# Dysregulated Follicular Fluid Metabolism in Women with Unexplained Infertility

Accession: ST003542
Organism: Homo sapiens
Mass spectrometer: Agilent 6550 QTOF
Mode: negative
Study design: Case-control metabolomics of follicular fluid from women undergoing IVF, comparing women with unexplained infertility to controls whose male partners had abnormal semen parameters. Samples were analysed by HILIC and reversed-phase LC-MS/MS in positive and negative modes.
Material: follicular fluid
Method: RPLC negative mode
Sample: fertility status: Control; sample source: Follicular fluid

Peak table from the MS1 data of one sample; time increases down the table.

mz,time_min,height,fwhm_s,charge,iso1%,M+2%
282.9817,14.51,5.7e3,34,-,-,-
344.9950,14.51,5.1e3,294,-,-,-
507.0019,14.51,4.9e3,290,-,-,-
589.0065,14.51,4.4e3,297,-,-,-
465.0020,14.57,5.2e3,293,-,-,-
252.9917,14.57,4.6e3,265,-,-,-
282.9861,14.63,6.5e3,56,-,-,-
627.5565,14.63,4.4e3,255,-,-,-
573.4927,14.67,7.8e3,258,-,-,-
302.9899,14.67,5.9e3,276,-,-,-
439.0005,14.69,5.5e3,296,-,-,-
655.0093,14.71,4.3e3,304,-,-,-
334.9941,14.76,5.8e3,289,-,-,-
637.0090,14.76,4.4e3,290,-,-,-
535.0041,14.76,4.3e3,294,-,-,-
581.0036,14.83,4.5e3,158,-,-,-
448.9989,14.85,5.2e3,296,-,-,-
270.9811,14.85,4.5e3,28,-,-,-
417.0689,14.85,4.3e3,241,-,-,-
262.9907,14.90,4.6e3,32,-,-,-
328.9924,14.95,5.1e3,247,-,-,-
264.9909,15.03,6.8e3,299,-,-,-
600.5291,15.07,7.7e3,258,-,-,-
521.0039,15.07,4.3e3,292,-,-,-
665.0126,15.13,4.2e3,299,-,-,-
216.9891,15.22,7.6e3,271,-,-,-
296.9957,15.22,5.2e3,285,-,-,-
352.9923,15.50,5.3e3,265,-,-,-
290.9860,15.61,4.6e3,17,-,-,-
270.9864,15.66,4.3e3,31,-,-,-
461.0009,15.84,4.3e3,156,-,-,-
282.9866,15.95,6.1e3,67,-,-,-
543.0039,16.00,4.3e3,292,-,-,-
270.9877,16.19,4.2e3,61,-,-,-
172.8334,16.28,9.4e3,176,-,-,-
459.0019,16.28,4.5e3,48,-,-,-
406.9973,16.32,5.3e3,290,-,-,-
268.7987,16.32,4.2e3,176,-,-,-
262.7818,16.36,4.9e3,181,-,-,-
254.9870,16.44,8.8e3,267,-,-,-
298.9944,16.44,7.1e3,258,-,-,-
390.9956,16.44,6.4e3,276,-,-,-
308.9950,16.44,6.3e3,268,-,-,-
342.9922,16.44,6.1e3,267,-,-,-
338.9977,16.44,5.8e3,290,-,-,-
362.9991,16.44,5.6e3,294,-,-,-
440.9978,16.44,5.6e3,297,-,-,-
330.9919,16.44,5.6e3,296,-,-,-
398.9980,16.44,5.6e3,302,-,-,-
236.9915,16.44,5.5e3,268,-,-,-
388.9988,16.44,5.4e3,286,-,-,-
350.9975,16.44,5.2e3,294,-,-,-
394.9967,16.44,5.2e3,150,-,-,-
445.0010,16.44,5.1e3,263,-,-,-
328.9911,16.44,5.1e3,42,-,-,-
587.0069,16.44,5.0e3,294,-,-,-
314.9883,16.44,4.9e3,38,-,-,-
294.9909,16.44,4.8e3,268,-,-,-
555.0052,16.44,4.7e3,299,-,-,-
517.0032,16.44,4.6e3,293,-,-,-
571.0070,16.44,4.6e3,293,-,-,-
265.1460,16.52,5.5e4,215,1,13,5
325.1822,16.52,3.9e4,24,1,21,-
311.1665,16.52,3.5e4,20,1,19,-
339.1975,16.52,2.7e4,22,1,22,-
293.1768,16.52,2.5e4,218,1,18,-
421.2241,16.52,1.7e4,252,1,24,-
242.9861,16.52,1.3e4,258,-,-,-
180.9888,16.52,1.1e4,249,-,-,-
192.9887,16.52,1.1e4,252,-,-,-
204.9888,16.52,1.0e4,265,-,-,-
297.1506,16.52,1.0e4,24,-,-,-
266.9884,16.52,1.0e4,276,-,-,-
309.1716,16.52,9.9e3,212,-,-,-
230.9878,16.52,9.4e3,241,-,-,-
218.9889,16.52,9.4e3,252,-,-,-
304.9888,16.52,8.6e3,265,-,-,-
228.9903,16.52,8.0e3,272,-,-,-
170.9868,16.52,7.5e3,258,-,-,-
268.9916,16.52,7.1e3,265,-,-,-
286.9929,16.52,7.0e3,276,-,-,-
292.9873,16.52,7.0e3,265,-,-,-
418.9987,16.52,6.7e3,290,-,-,-
340.9937,16.52,6.6e3,270,-,-,-
368.9960,16.52,6.5e3,290,-,-,-
220.9845,16.52,6.5e3,276,-,-,-
324.9937,16.52,6.4e3,292,-,-,-
318.9934,16.52,6.3e3,273,-,-,-
196.9845,16.52,6.2e3,244,-,-,-
262.9939,16.52,6.1e3,133,-,-,-
250.9954,16.52,5.9e3,248,-,-,-
130.9915,16.52,5.7e3,246,-,-,-
353.1983,16.52,5.7e3,24,-,-,-
276.9929,16.52,5.6e3,267,-,-,-
366.9945,16.52,5.4e3,292,-,-,-
300.9956,16.52,5.4e3,276,-,-,-
326.9947,16.52,5.3e3,292,-,-,-
337.2027,16.52,5.1e3,20,-,-,-
154.9916,16.52,5.1e3,261,-,-,-
258.9938,16.52,5.1e3,77,-,-,-
